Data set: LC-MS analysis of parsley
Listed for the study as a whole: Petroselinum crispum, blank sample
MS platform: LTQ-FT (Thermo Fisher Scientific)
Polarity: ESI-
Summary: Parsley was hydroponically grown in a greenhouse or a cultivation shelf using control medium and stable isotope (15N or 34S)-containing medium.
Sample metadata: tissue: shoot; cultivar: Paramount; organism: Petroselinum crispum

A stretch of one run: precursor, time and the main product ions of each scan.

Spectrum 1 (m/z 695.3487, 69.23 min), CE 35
678.3618 5
676.9221 1
669.1799 4
668.4455 3
664.4441 1
662.1595 2
660.2884 4
654.4505 1
652.6155 3
651.9963 6
650.7585 2
650.1542 100
638.9213 3
631.9499 30
617.3224 3
610.4440 5
551.6288 2
527.0325 2
516.0716 3
514.2681 3
479.0936 1
474.0194 2
472.5001 5
442.4711 3
441.2299 6
434.2742 2
416.3017 2
415.1942 24
398.3234 16
397.1888 2
338.0817 3
332.2656 1
281.3126 3
279.1859 30
269.1015 5
230.1268 1

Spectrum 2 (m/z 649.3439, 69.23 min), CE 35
605.2579 100
603.1408 1
415.2770 14
397.2394 29
305.2790 1
253.1306 1
235.0619 1

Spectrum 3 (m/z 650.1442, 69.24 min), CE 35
636.4625 2
634.6974 2
619.2584 1
614.2418 4
613.0961 1
606.2418 63
604.5001 4
603.7522 3
595.1758 1
587.1343 1
585.1129 1
576.4957 2
441.3323 2
423.3192 3
416.1849 5
415.2021 55
398.2518 11
397.1124 100
315.1503 1
287.1610 3
253.1015 6
251.2932 3
245.1394 2
234.9572 8
210.7907 2

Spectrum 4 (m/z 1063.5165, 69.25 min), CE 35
1045.3369 100
1027.3357 24
1019.4852 20
1016.9413 25
1009.2491 14
1001.2914 77
983.3846 30
934.2798 6
933.4283 18
871.2848 3
869.5520 5
725.2303 5
718.4448 5
583.3569 4
376.9755 6
351.3143 8
309.2554 66

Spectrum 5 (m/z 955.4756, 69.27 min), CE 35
937.9374 1
937.3186 64
911.4412 23
895.4675 1
893.4581 8
877.5097 5
875.4238 2
868.4494 3
867.4157 100
849.3659 61
835.4983 1
823.4761 15
815.7713 1
807.1836 1
805.4407 3
793.3231 2
739.2832 2
695.2261 5
677.2593 3
651.2670 2
589.2730 3
571.1676 1
563.4363 8
562.7311 2
545.3671 21
543.4493 1
527.3214 2
471.4110 2
458.1736 1
441.2103 1
383.3514 2
353.2425 4
327.2616 37
309.2498 10
293.3056 1
291.3340 2

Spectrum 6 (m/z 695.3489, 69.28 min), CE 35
678.4175 7
666.3632 2
660.2314 3
654.6247 5
650.8472 1
650.2104 100
649.3016 20
643.0134 5
633.2641 4
632.1725 25
597.8318 2
542.1064 3
540.4495 4
434.1785 2
433.2075 6
415.2694 19
408.1901 4
401.3137 2
398.1273 20
296.8744 2
243.2099 5

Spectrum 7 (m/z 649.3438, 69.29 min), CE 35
630.9341 2
605.2541 100
602.9092 1
595.3619 2
415.2670 11
397.2287 26
251.0768 1
235.1609 1

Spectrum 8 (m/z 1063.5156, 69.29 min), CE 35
1045.8468 5
1045.2329 82
1031.6958 4
1027.2395 28
1019.1218 5
1009.4293 17
1003.5148 5
1001.4951 53
983.2030 10
969.6168 9
941.5442 7
933.5641 21
929.5765 17
897.6543 3
787.1171 10
733.2915 5
725.5687 8
701.3187 5
667.5142 4
573.2213 6
421.3632 4
376.8732 10
350.7735 8
309.2300 100

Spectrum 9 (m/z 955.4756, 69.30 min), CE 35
938.3061 67
912.4070 24
911.7462 4
894.4627 7
878.0080 2
875.4315 2
869.5143 3
868.3767 100
867.1501 8
850.4570 69
849.4256 4
836.4544 3
824.4683 13
823.5848 2
806.3315 3
794.5024 4
688.4002 3
678.2830 7
651.9973 6
590.2086 4
589.4332 2
564.4742 2
563.3091 4
546.3477 10
545.2819 8
472.3854 4
450.9595 2
409.2034 2
354.1535 4
353.2691 5
328.2562 10
327.2449 24
326.1543 2
310.1525 6
309.3060 12
291.1222 3

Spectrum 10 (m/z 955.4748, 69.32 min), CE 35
937.3274 82
936.7153 3
935.8616 2
919.6078 1
912.0309 1
911.4156 28
893.4176 9
877.4741 3
867.5126 100
866.8813 11
850.1242 2
849.3235 65
835.6226 6
823.3525 14
815.3754 2
805.3665 2
793.3505 2
739.3840 5
695.3915 5
687.5772 2
677.4184 4
589.3951 6
571.3837 3
563.1857 16
545.3295 23
527.2648 2
479.4014 2
471.3984 2
453.2557 1
407.2564 1
353.1811 6
335.1945 2
327.2297 44
309.3029 12
293.3267 3
291.3080 2

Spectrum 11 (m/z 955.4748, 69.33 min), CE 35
938.2325 93
912.4861 21
911.8665 6
894.4096 10
868.4119 100
867.2256 6
851.5627 4
850.3682 55
849.5488 11
828.1016 2
824.3135 10
823.6085 2
815.9908 1
806.6238 4
794.3619 3
740.3774 2
696.1266 2
695.4158 3
687.6042 2
678.3174 4
677.2050 3
652.1933 2
590.3768 6
572.3741 2
564.2736 7
563.2942 4
546.4000 16
545.5170 11
479.3526 2
472.3516 2
451.1646 2
384.2053 2
383.2846 2
328.1854 14
327.1208 28
309.3078 8

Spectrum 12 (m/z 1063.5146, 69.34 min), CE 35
1045.3737 74
1044.7701 4
1027.4320 47
1019.3965 5
1014.4562 5
1009.1755 7
1001.4442 54
997.6670 7
983.2753 7
967.2249 3
965.6752 3
943.1111 3
933.2349 36
920.4735 9
897.3066 3
855.5038 4
820.4252 3
811.7346 2
787.1317 18
751.3194 3
733.5873 2
703.7516 7
663.0750 3
309.0811 100
306.3058 2

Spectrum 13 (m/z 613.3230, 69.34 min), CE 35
595.2684 100
581.1932 2
569.3408 5
566.9442 2
451.1602 2
447.2116 5
429.2946 2
419.3360 1
377.3450 2
343.2571 2
253.1344 1
211.1422 3
183.0871 1

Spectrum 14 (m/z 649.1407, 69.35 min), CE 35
632.1461 2
631.2651 6
618.3046 2
614.4012 5
613.0185 7
606.2744 63
605.6584 23
604.4404 4
603.2210 2
596.3032 2
595.3032 1
590.5728 2
564.3285 3
561.8991 2
513.5051 1
504.2545 1
459.4037 2
458.1744 1
432.1453 3
422.9245 2
416.3170 9
415.2542 42
398.1176 19
397.1497 100
393.2712 2
351.3790 3
305.1859 4
252.9106 6
251.1734 11
235.1553 2

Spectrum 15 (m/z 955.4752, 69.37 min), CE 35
937.3731 77
911.3323 23
893.4368 6
868.3697 2
867.3211 100
850.2293 2
849.3432 60
835.2549 3
827.4664 2
823.4345 11
805.3898 2
793.4693 1
739.3908 3
711.2567 1
695.2025 4
677.3495 5
650.9578 3
607.5475 1
589.2558 10
571.3626 3
563.3369 6
562.6994 1
545.2571 20
544.1041 1
527.1079 1
471.2418 2
451.2365 2
379.0146 1
371.1169 1
353.2346 6
335.2460 1
327.1908 49
325.2073 1
309.2697 14
293.1850 2
275.2233 1

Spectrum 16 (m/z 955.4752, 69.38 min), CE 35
938.5143 81
937.7148 22
912.4854 28
911.3168 3
894.4973 8
893.8333 2
868.4091 100
867.5993 27
850.4667 54
849.6531 20
836.2805 4
824.5369 7
806.3271 4
794.2667 2
740.4337 2
739.4666 3
696.2590 4
695.4709 2
678.3006 2
590.2436 4
589.3823 5
564.3220 5
563.3318 6
546.2592 8
545.3267 17
528.2126 2
479.5305 2
460.2535 2
455.1545 2
453.2619 2
354.3868 2
353.2593 3
328.1059 18
327.1232 39
310.2202 6
309.2393 10

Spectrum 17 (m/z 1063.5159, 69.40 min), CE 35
1049.1432 10
1046.4126 100
1045.7380 4
1042.9028 17
1028.6127 31
1018.3127 3
1002.4095 55
988.3687 24
984.2167 7
973.7577 4
969.7961 4
963.7354 6
934.2499 19
845.6050 5
844.7654 7
751.7576 4
512.9250 5
310.0511 16
309.0912 71

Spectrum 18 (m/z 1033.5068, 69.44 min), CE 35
1015.7673 4
989.4065 3
971.5087 9
966.0015 8
961.2521 2
901.4453 4
867.6569 5
723.6456 6
687.7192 8
605.3488 9
587.2343 22
485.2914 5
309.1213 100
308.1075 3
291.1978 12

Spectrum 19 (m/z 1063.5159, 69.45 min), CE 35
1046.2037 52
1033.8850 2
1028.3135 3
1020.5989 3
1017.9459 3
1010.3915 8
1009.4338 2
1006.6735 4
1002.4929 25
988.4583 4
983.9436 5
930.1421 4
725.3180 9
526.7320 7
350.8997 5
310.2036 23
309.1782 100
308.1802 3

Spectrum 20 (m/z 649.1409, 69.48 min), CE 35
631.5216 1
630.7525 1
613.1315 2
605.2729 100
602.6530 1
595.4015 3
589.2321 1
397.1618 6

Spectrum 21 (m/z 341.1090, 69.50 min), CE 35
327.1827 2
325.3332 11
324.1898 2
323.3038 30
322.2726 12
321.0453 4
312.7637 2
312.0116 2
297.1420 19
295.0739 4
292.1091 1
279.1868 2
277.1782 4
269.9079 1
269.1898 1
267.2168 4
254.8655 1
253.0619 4
235.1595 3
221.0709 2
199.0748 3
178.9755 100
176.9964 1
160.9960 22
145.1317 1
143.0615 14
131.0173 9
125.0384 2
119.0006 12
112.9553 26
103.0495 1
100.8720 5

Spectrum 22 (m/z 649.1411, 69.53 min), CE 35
631.2074 1
613.2918 5
605.2537 100
595.3784 4

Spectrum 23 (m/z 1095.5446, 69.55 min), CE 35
1077.4810 100
1059.4506 3
1051.4553 33
1033.3728 2
1031.0391 4
1008.5328 1
1007.5039 96
999.4414 2
990.1869 2
989.4053 63
975.5099 2
967.1823 4
963.6299 9
945.1998 2
879.4762 7
857.2605 2
851.2695 4
841.2671 1
839.4178 5
803.4714 2
783.4586 2
769.3794 2
751.2660 2
733.4637 4
725.4319 9
707.1960 21
689.2941 5
673.3434 1
587.5834 1
526.8718 2
471.3962 1
397.2041 6
353.2403 3
335.3820 2
327.2645 9
309.0930 2

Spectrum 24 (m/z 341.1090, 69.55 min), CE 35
326.0556 3
325.2610 20
324.3890 4
323.2935 54
322.3040 14
321.0434 2
313.3622 4
305.1845 1
302.0579 1
299.0491 3
297.2513 18
295.2444 6
292.2585 1
285.3019 1
283.9631 1
283.2466 3
280.8591 4
267.0440 1
266.2297 3
264.9577 1
249.1436 1
239.9321 2
218.9979 2
184.9682 1
183.9759 2
182.9158 1
179.0048 100
164.1253 2
160.9340 19
149.1586 1
143.0073 13
130.8536 14
112.9984 17
100.9177 6

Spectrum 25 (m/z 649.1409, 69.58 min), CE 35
613.0696 2
605.1329 100
595.3710 5

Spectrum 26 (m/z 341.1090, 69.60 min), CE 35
326.3111 4
325.3813 17
324.2260 2
323.2796 38
313.2203 2
309.2659 2
298.0978 2
297.0817 10
295.1876 12
283.2225 2
279.3427 8
275.2669 3
267.1129 3
263.2949 2
257.1102 4
253.1208 3
251.1136 2
249.2431 1
243.1077 3
235.1924 7
227.2390 1
221.0380 4
213.1542 1
209.0540 2
201.2046 1
198.9242 3
184.8916 2
179.0695 100
161.0326 28
148.9258 4
143.0339 10
131.0187 4
127.1294 2
125.1210 2
118.9560 16
113.0251 20

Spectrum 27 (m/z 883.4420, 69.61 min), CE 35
865.6745 2
865.0602 3
837.2057 2
821.4542 2
814.8642 1
796.4464 3
795.4301 100
777.4688 3
761.3707 1
721.3008 3
651.2280 14
633.4410 2
587.4052 1
563.2671 7
545.2596 4
527.3000 2
353.2149 4
327.2652 2
309.1953 2

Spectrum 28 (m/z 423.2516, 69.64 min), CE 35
405.2339 3
255.2802 100
185.1211 1
167.0424 2

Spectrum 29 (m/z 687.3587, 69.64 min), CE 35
685.5043 6
669.7328 12
669.0318 8
668.3900 15
665.2957 35
656.5342 22
655.3122 28
653.1199 6
651.1959 10
648.3213 18
645.4745 7
643.1331 30
641.7946 17
640.8786 50
627.4100 5
625.8026 7
623.3978 21
615.4823 6
587.7985 9
586.3257 18
583.5350 7
582.8143 10
574.3033 21
563.4443 9
437.2772 9
429.1309 5
424.0193 12
423.1030 7
340.1351 9
307.0696 13
300.3313 7
281.3031 8
280.2140 100
279.3063 77
263.2162 10
256.1773 54

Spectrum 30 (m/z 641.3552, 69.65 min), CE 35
623.2984 100
609.2115 2
607.1607 1
605.1873 2
597.7057 3
597.0732 4
594.9675 2
581.0620 2
556.9229 1
554.9838 1
531.0925 1
504.1873 1
481.2950 1
447.3143 2
429.6552 1
405.3683 1
387.3001 3
343.0244 2
253.0105 2

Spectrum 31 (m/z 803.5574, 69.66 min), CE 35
788.3289 1
785.8969 2
784.5122 4
762.8885 6
759.4951 9
758.1621 3
757.4170 9
743.6703 100
743.0612 39
722.2609 1
716.7473 3
713.5195 2
675.1182 3
655.1490 1
652.8157 2
617.5368 2
608.4287 2
563.2933 3
553.3569 3
549.6924 6
547.2734 2
517.1646 1
513.6270 5
476.3324 3
461.2327 2
403.2701 5
348.8857 2
292.9688 2

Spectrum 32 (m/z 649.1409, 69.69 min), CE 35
631.3929 1
628.6837 3
618.3043 1
614.1425 17
613.0635 10
611.2107 1
606.2806 100
605.4725 16
604.4785 12
596.3801 6
595.4616 5
591.0704 4
590.0556 1
566.4933 3
564.1610 1
563.4471 2
481.3647 2
464.2698 2
440.9890 2
416.2126 3
397.0144 3
275.0240 1

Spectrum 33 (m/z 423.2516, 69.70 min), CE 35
409.2010 25
408.4139 11
405.4815 32
402.9081 9
395.9867 11
391.3842 39
390.3351 10
389.1864 27
383.1622 9
381.3119 49
379.9012 12
379.1166 54
377.2206 100
376.2956 15
363.3476 15
361.1417 8
355.1205 21
335.1021 45
326.4059 37
291.3548 36
273.2134 29
184.9195 59
179.0769 13
166.8506 89
161.0745 24

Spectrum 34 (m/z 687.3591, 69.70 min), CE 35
669.2638 66
665.4359 24
655.4999 28
652.2616 11
646.8175 7
643.2670 100
641.2413 75
627.1818 15
625.2540 7
623.5535 42
618.6033 7
598.9454 11
590.7398 28
573.6371 11
563.3057 11
555.0105 17
545.2059 14
535.5861 11
530.4669 14
528.5499 11
517.2951 9
491.2546 23
478.9656 12
435.3611 7
424.1312 35
423.3774 6
299.0253 9
280.9514 7
280.2951 86
279.2553 74
257.2412 24
256.2651 40
240.1325 7

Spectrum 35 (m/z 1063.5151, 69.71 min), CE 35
1048.0581 20
1045.5359 85
1044.9258 100
1027.4583 25
1023.1064 6
1016.8187 6
1001.5139 48
975.4998 13
943.3872 13
933.4673 15
857.1876 5
827.6111 16
769.6939 12
750.8708 7
687.6833 44
586.9639 6
309.2283 60

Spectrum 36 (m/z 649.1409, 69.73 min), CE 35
632.3527 2
631.3980 3
629.9881 1
614.1765 6
613.3958 9
606.1430 100
604.0486 3
600.7203 2
595.4225 10
590.1959 11
561.2936 3
501.4762 2
397.0546 2
343.1586 1
305.0999 2
211.2247 2

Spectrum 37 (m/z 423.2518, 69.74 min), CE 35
255.2409 100
185.1110 1
167.1398 3

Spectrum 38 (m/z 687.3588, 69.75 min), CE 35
669.3836 14
657.0035 8
651.2031 19
648.2770 14
643.1681 25
641.8951 5
641.2040 35
638.0504 19
621.7080 7
611.6979 14
601.6400 25
589.1243 4
545.4678 6
538.2807 4
485.0209 5
477.5220 13
465.2262 5
451.4253 8
427.4183 4
425.7078 7
424.1558 11
407.2249 3
401.1331 7
343.1954 5
282.0365 6
280.1908 100
279.3457 92
259.3039 12
256.2131 21
255.2714 45
247.2213 9

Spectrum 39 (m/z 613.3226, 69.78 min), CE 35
595.3016 100
569.3771 2
447.2676 3
429.0771 2
419.1737 1
401.1751 2
359.2687 5
211.1926 5
183.0975 1

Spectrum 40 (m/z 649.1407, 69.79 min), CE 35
645.8644 1
640.7811 6
635.8840 2
632.4068 3
631.7034 6
616.9348 4
616.1793 6
614.3016 11
613.2831 9
606.4116 100
605.7455 60
604.2481 44
603.1638 5
599.7673 4
596.3995 6
595.5366 5
586.5489 4
577.3799 2
574.3056 3
564.1446 3
546.8380 2
527.0281 1
515.4650 2
503.8696 2
501.4973 2
499.1380 3
437.1866 4
417.4291 3
409.3499 1
386.0034 2
368.1751 2
360.1320 1
314.6872 2
183.0870 2
